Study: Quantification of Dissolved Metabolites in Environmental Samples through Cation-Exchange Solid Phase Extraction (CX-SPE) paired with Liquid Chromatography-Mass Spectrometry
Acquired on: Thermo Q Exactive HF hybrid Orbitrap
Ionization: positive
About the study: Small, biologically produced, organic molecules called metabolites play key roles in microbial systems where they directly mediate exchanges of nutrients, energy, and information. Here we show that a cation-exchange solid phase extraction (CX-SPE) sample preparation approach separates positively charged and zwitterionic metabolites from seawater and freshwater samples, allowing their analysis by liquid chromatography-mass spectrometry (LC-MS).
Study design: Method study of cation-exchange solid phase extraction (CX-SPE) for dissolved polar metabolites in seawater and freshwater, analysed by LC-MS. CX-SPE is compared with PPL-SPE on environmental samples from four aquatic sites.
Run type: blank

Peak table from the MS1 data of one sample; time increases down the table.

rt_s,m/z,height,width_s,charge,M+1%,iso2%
171,316.175,2.4e4,38,-,-,-
172,370.963,1.2e5,13,-,-,-
172,233.915,1.1e5,7,-,-,-
172,458.025,1.1e5,15,-,-,-
172,250.941,8.1e4,7,-,-,-
172,252.940,7.8e4,9,-,-,-
172,500.922,4.3e4,7,-,-,-
172,443.032,3.5e4,13,-,-,-
172,151.012,3.0e4,7,-,-,-
172,680.994,2.9e4,15,-,-,-
172,559.987,2.9e4,8,-,-,-
172,191.018,2.2e4,6,-,-,-
172,663.453,2.1e4,21,-,-,-
173,226.971,4.8e4,10,-,-,-
173,348.899,2.4e4,7,-,-,-
174,334.033,9.6e4,7,-,-,-
174,245.091,7.2e4,8,-,-,-
174,272.103,6.6e4,29,-,-,-
174,492.033,6.4e4,6,-,-,-
174,496.989,5.5e4,5,-,-,-
174,399.972,5.4e4,12,-,-,-
174,338.989,4.8e4,6,-,-,-
174,436.342,2.5e4,53,-,-,-
174,254.160,2.5e4,17,-,-,-
174,157.170,1.5e4,10,-,-,-
175,97.040,1.3e5,15,-,-,-
175,397.032,1.1e5,12,-,-,-
175,232.096,7.1e4,6,-,-,-
175,586.138,6.2e4,13,-,-,-
175,284.197,4.8e4,32,-,-,-
175,101.108,4.4e4,29,-,-,-
175,384.978,3.3e4,18,-,-,-
175,173.092,3.3e4,36,-,-,-
175,166.050,2.7e4,56,-,-,-
175,298.176,2.7e4,49,-,-,-
175,127.050,2.4e4,24,-,-,-
175,520.355,2.4e4,6,-,-,-
175,136.076,2.3e4,54,-,-,-
175,620.943,2.3e4,7,-,-,-
175,343.944,2.1e4,6,-,-,-
